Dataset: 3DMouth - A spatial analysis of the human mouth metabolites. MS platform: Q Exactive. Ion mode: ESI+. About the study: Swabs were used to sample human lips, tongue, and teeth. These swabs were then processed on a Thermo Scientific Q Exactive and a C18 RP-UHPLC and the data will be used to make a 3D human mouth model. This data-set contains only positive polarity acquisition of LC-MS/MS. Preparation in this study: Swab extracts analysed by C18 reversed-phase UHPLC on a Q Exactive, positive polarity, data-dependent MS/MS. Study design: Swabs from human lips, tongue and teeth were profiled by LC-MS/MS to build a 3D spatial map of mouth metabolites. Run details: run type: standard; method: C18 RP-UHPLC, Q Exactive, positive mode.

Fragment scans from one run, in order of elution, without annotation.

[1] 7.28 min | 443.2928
88.014 | 11.9; 130.160 | 27.7; 138.980 | 15.0; 140.069 | 20.1; 200.237 | 100.0; 337.896 | 12.9; 386.915 | 13.6

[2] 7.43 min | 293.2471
81.071 | 55.2; 83.087 | 38.4; 90.978 | 69.7; 93.071 | 31.8; 95.086 | 76.8; 97.103 | 29.6; 99.082 | 28.6; 107.087 | 35.0; 109.101 | 90.7; 119.086 | 22.1; 121.103 | 43.0; 123.117 | 60.1; 127.113 | 29.1; 133.103 | 33.5; 135.119 | 31.6; 149.135 | 27.6; 158.966 | 15.0; 161.134 | 25.9; 177.164 | 66.2; 187.148 | 44.3; 189.164 | 100.0; 190.169 | 19.0; 195.177 | 28.2; 215.182 | 25.6; 217.196 | 44.3; 257.226 | 81.1; 258.233 | 25.0; 275.237 | 62.6

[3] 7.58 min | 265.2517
79.056 | 14.1; 81.071 | 78.4; 83.086 | 67.3; 85.103 | 27.2; 93.071 | 23.1; 95.086 | 100.0; 97.066 | 14.9; 97.102 | 55.9; 98.986 | 19.7; 107.087 | 25.1; 109.103 | 50.9; 111.117 | 26.5; 121.101 | 36.1; 123.118 | 27.6; 131.035 | 12.9; 135.117 | 46.6; 137.134 | 13.4; 138.129 | 12.5; 149.133 | 29.1; 152.145 | 16.0; 163.150 | 15.8; 166.161 | 21.7; 177.165 | 10.3; 180.177 | 18.9; 194.192 | 10.3; 220.910 | 45.6; 247.246 | 51.5; 248.249 | 15.8

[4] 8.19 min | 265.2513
79.055 | 8.1; 81.070 | 72.7; 83.086 | 67.7; 85.103 | 33.0; 93.071 | 21.5; 95.087 | 100.0; 97.066 | 10.1; 97.102 | 59.7; 98.985 | 32.3; 107.087 | 31.6; 109.102 | 61.1; 111.118 | 28.8; 121.101 | 47.8; 123.119 | 25.4; 124.113 | 7.5; 135.119 | 47.5; 137.134 | 7.0; 149.134 | 23.3; 151.150 | 9.9; 152.145 | 21.0; 163.150 | 21.9; 166.162 | 26.6; 177.166 | 11.3; 180.176 | 9.6; 194.192 | 8.2; 220.906 | 52.0; 238.920 | 9.9; 247.246 | 29.2

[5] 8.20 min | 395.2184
116.972 | 29.5; 116.985 | 24.0; 131.002 | 19.0; 145.018 | 18.5; 158.995 | 24.4; 173.013 | 51.1; 174.990 | 65.1; 175.008 | 13.0; 176.986 | 18.5; 177.008 | 37.9; 181.055 | 12.9; 185.013 | 13.5; 187.029 | 16.4; 189.006 | 66.7; 191.004 | 19.6; 191.024 | 18.5; 195.068 | 16.3; 199.029 | 11.5; 203.021 | 28.2; 209.087 | 12.0; 313.167 | 18.4; 331.178 | 100.0; 332.181 | 18.9; 333.180 | 30.2; 349.189 | 71.3; 350.193 | 21.4; 351.185 | 24.8; 367.206 | 24.6

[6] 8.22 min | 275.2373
81.071 | 10.4; 83.087 | 5.9; 88.077 | 5.3; 93.071 | 3.3; 95.086 | 14.9; 105.071 | 5.7; 107.087 | 6.8; 109.102 | 15.6; 111.081 | 11.0; 119.087 | 6.1; 121.101 | 12.1; 123.081 | 26.3; 123.117 | 11.1; 133.103 | 5.9; 135.119 | 9.2; 137.134 | 3.0; 147.118 | 5.5; 149.135 | 8.4; 159.118 | 4.6; 161.135 | 6.9; 165.129 | 3.4; 187.151 | 5.7; 201.166 | 7.8; 217.197 | 3.1; 235.172 | 3.0; 257.226 | 37.5; 258.234 | 9.2; 275.241 | 100.0

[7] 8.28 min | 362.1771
89.061 | 3.3; 90.978 | 4.3; 149.025 | 5.2; 200.240 | 5.8; 321.241 | 3.5; 339.125 | 4.1; 339.162 | 100.0; 340.164 | 32.9; 341.171 | 6.4

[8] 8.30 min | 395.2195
116.972 | 36.3; 116.985 | 24.8; 131.000 | 21.5; 145.016 | 16.8; 158.995 | 28.7; 173.011 | 55.2; 174.990 | 80.1; 175.008 | 14.4; 176.987 | 18.0; 177.006 | 46.2; 181.055 | 18.2; 185.011 | 16.6; 187.029 | 21.7; 189.006 | 79.2; 191.004 | 18.0; 191.024 | 21.4; 195.071 | 14.1; 199.026 | 17.2; 203.024 | 22.8; 209.084 | 18.1; 313.168 | 21.1; 331.177 | 100.0; 332.181 | 25.4; 333.173 | 33.1; 349.188 | 88.4; 350.197 | 18.0; 351.183 | 27.5; 367.198 | 29.2

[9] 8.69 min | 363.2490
89.061 | 3.5; 139.002 | 8.3; 149.023 | 100.0; 150.029 | 9.2; 200.237 | 16.4; 251.125 | 14.6; 317.287 | 9.4; 340.164 | 13.2

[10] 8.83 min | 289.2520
81.070 | 36.0; 83.087 | 13.0; 95.086 | 42.8; 107.086 | 20.2; 109.102 | 45.1; 119.086 | 22.5; 121.101 | 22.1; 123.118 | 35.5; 124.087 | 18.2; 133.103 | 13.1; 135.119 | 18.0; 137.134 | 17.8; 139.112 | 18.9; 147.119 | 17.8; 149.133 | 22.1; 153.129 | 12.5; 161.133 | 19.4; 163.150 | 22.9; 166.098 | 27.3; 175.151 | 13.7; 187.151 | 14.3; 189.166 | 14.2; 201.166 | 13.1; 215.179 | 24.2; 217.195 | 18.1; 271.242 | 100.0; 272.246 | 30.5; 273.262 | 16.2

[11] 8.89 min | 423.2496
89.060 | 31.5; 116.972 | 35.2; 116.986 | 25.3; 131.002 | 21.6; 133.088 | 23.9; 145.016 | 24.1; 158.996 | 29.0; 170.998 | 18.1; 173.013 | 49.6; 174.992 | 76.2; 176.988 | 18.4; 177.006 | 59.2; 181.055 | 20.7; 187.029 | 20.2; 189.006 | 96.9; 191.004 | 31.6; 191.024 | 25.5; 195.071 | 18.9; 199.026 | 27.1; 203.021 | 35.3; 341.199 | 27.8; 359.209 | 100.0; 360.219 | 23.9; 361.206 | 36.3; 377.221 | 55.0; 378.222 | 22.5; 379.215 | 25.2; 395.230 | 25.3

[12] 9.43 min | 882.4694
89.061 | 11.9; 95.017 | 6.7; 103.076 | 100.0; 133.087 | 6.1; 145.070 | 4.4; 147.049 | 6.1; 147.102 | 20.8; 225.047 | 5.2

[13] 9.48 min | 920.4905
89.061 | 11.5; 91.059 | 5.8; 95.017 | 3.5; 103.076 | 100.0; 104.080 | 7.9; 133.087 | 3.3; 147.049 | 9.9; 147.102 | 18.5; 225.047 | 8.0; 299.066 | 3.1

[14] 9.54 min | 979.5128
87.045 | 3.1; 89.060 | 12.1; 95.017 | 5.2; 103.076 | 100.0; 133.088 | 5.5; 147.049 | 6.2; 147.102 | 21.2; 225.045 | 4.6; 227.026 | 3.7

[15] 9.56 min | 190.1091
80.050 | 11.0; 81.045 | 7.2; 83.061 | 5.9; 95.062 | 7.6; 97.077 | 5.0; 107.061 | 17.8; 108.056 | 16.0; 109.078 | 16.4; 110.072 | 23.4; 111.080 | 12.2; 111.093 | 5.0; 112.087 | 8.6; 122.072 | 17.6; 124.087 | 15.7; 134.071 | 9.4; 136.089 | 9.2; 147.068 | 5.6; 148.087 | 31.2; 149.082 | 100.0; 150.068 | 4.8; 150.091 | 18.0; 150.104 | 14.4; 151.100 | 16.2; 163.098 | 15.3; 173.084 | 14.1; 174.105 | 5.3; 175.100 | 8.6; 190.112 | 51.2

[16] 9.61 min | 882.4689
87.045 | 4.1; 89.061 | 10.7; 91.059 | 5.1; 95.017 | 8.2; 103.076 | 100.0; 104.080 | 6.5; 133.086 | 7.3; 147.049 | 6.6; 147.102 | 18.2; 225.047 | 5.5; 299.067 | 5.3

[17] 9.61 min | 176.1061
82.053 | 31.0; 83.061 | 4.2; 93.045 | 6.9; 94.053 | 16.6; 95.061 | 21.4; 97.077 | 3.0; 108.056 | 3.3; 108.068 | 8.4; 109.077 | 3.8; 110.072 | 5.8; 120.056 | 6.2; 122.071 | 5.3; 134.071 | 55.4; 135.079 | 100.0; 136.074 | 7.4; 136.086 | 14.7; 137.082 | 6.5; 137.095 | 4.0; 148.087 | 3.5; 149.082 | 4.7; 150.102 | 3.4; 153.090 | 6.2; 161.082 | 8.4; 176.106 | 61.8

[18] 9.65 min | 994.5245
89.061 | 10.8; 91.059 | 5.0; 95.016 | 7.6; 103.076 | 100.0; 104.080 | 5.6; 117.092 | 3.1; 133.088 | 7.0; 147.049 | 6.7; 147.102 | 17.8; 195.053 | 3.2; 225.046 | 5.8; 285.013 | 3.1; 299.067 | 4.3

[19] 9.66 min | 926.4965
89.060 | 11.5; 91.059 | 5.3; 95.017 | 6.7; 103.076 | 100.0; 104.080 | 4.4; 133.087 | 8.0; 147.049 | 7.4; 147.101 | 18.6; 225.047 | 5.0; 299.066 | 3.7

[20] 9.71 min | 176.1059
82.053 | 31.1; 83.061 | 3.9; 93.045 | 7.6; 94.053 | 15.7; 95.061 | 19.0; 108.068 | 9.1; 110.072 | 3.8; 120.056 | 6.2; 122.071 | 3.9; 134.071 | 53.1; 135.079 | 100.0; 136.074 | 5.3; 136.086 | 11.0; 137.082 | 5.0; 149.082 | 3.1; 153.090 | 7.0; 161.082 | 8.4; 176.106 | 62.6

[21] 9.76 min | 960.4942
87.045 | 3.2; 89.061 | 12.0; 91.059 | 4.7; 95.016 | 7.9; 103.076 | 100.0; 104.080 | 5.4; 117.092 | 4.0; 133.088 | 5.0; 147.049 | 6.2; 147.104 | 18.7; 195.052 | 3.3; 225.047 | 6.6

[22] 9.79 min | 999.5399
87.046 | 3.7; 89.061 | 10.4; 91.059 | 5.0; 95.016 | 6.9; 103.076 | 100.0; 104.080 | 4.9; 133.088 | 4.5; 147.049 | 6.4; 147.101 | 15.7; 225.043 | 5.3

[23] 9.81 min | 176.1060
82.053 | 31.5; 83.061 | 3.4; 93.045 | 6.6; 94.053 | 16.3; 95.061 | 18.0; 108.068 | 9.0; 110.072 | 3.3; 120.056 | 5.4; 122.071 | 3.9; 134.071 | 48.7; 135.079 | 100.0; 136.074 | 3.9; 136.086 | 9.4; 137.082 | 3.9; 149.082 | 3.1; 153.089 | 7.0; 161.082 | 7.5; 176.106 | 66.2

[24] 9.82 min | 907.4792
87.045 | 5.0; 89.060 | 11.8; 91.059 | 4.4; 95.017 | 6.2; 103.076 | 100.0; 133.086 | 7.6; 147.049 | 9.6; 147.102 | 21.3; 225.046 | 6.4; 299.066 | 4.1

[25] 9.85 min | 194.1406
83.062 | 35.5; 85.077 | 32.6; 95.061 | 22.8; 97.076 | 43.8; 98.072 | 23.9; 108.056 | 17.9; 109.076 | 43.8; 110.072 | 49.8; 111.092 | 71.6; 112.087 | 72.8; 114.104 | 17.9; 122.072 | 20.9; 124.087 | 35.0; 135.044 | 20.3; 135.092 | 17.1; 136.087 | 100.0; 137.107 | 23.6; 138.103 | 30.4; 149.082 | 46.2; 150.105 | 28.5; 151.100 | 47.5; 152.095 | 20.1; 152.120 | 33.6; 153.115 | 56.7; 177.116 | 55.5; 178.137 | 17.6; 179.130 | 19.0; 194.143 | 82.9

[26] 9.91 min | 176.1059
82.053 | 29.8; 83.061 | 3.0; 93.045 | 6.4; 94.053 | 15.7; 95.061 | 17.7; 108.068 | 8.6; 120.056 | 5.5; 122.072 | 3.0; 134.071 | 48.1; 135.079 | 100.0; 136.074 | 4.3; 136.085 | 8.3; 137.082 | 3.1; 153.089 | 6.3; 161.082 | 7.8; 176.106 | 63.4

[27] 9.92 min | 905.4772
89.061 | 14.2; 91.059 | 5.8; 95.017 | 7.5; 103.076 | 100.0; 104.080 | 4.5; 133.088 | 9.8; 147.047 | 10.9; 147.102 | 16.4; 225.046 | 6.7; 299.067 | 6.1; 359.035 | 5.0

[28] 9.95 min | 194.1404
83.061 | 45.2; 85.077 | 34.8; 89.060 | 24.3; 95.062 | 27.7; 97.076 | 47.3; 98.072 | 21.9; 108.056 | 18.3; 109.076 | 38.7; 110.073 | 59.7; 111.093 | 60.3; 112.087 | 83.1; 122.072 | 19.6; 123.068 | 17.1; 124.087 | 32.8; 125.084 | 20.7; 135.044 | 23.4; 136.087 | 100.0; 137.109 | 26.8; 138.102 | 35.5; 149.084 | 40.9; 150.105 | 31.8; 151.100 | 45.0; 152.120 | 38.8; 153.113 | 57.8; 177.114 | 63.1; 178.136 | 25.2; 179.132 | 17.2; 194.143 | 77.5

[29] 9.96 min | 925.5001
87.045 | 4.4; 89.061 | 10.2; 91.058 | 4.0; 95.016 | 8.7; 103.076 | 100.0; 104.080 | 6.9; 133.088 | 6.5; 147.049 | 9.5; 147.102 | 16.7; 167.057 | 3.5; 177.114 | 3.3; 225.047 | 5.8; 299.066 | 4.3

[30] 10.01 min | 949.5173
89.061 | 11.1; 91.059 | 4.5; 95.017 | 7.9; 103.076 | 100.0; 104.080 | 4.5; 133.088 | 4.8; 147.047 | 7.8; 147.102 | 17.4; 225.043 | 6.4; 299.067 | 4.0
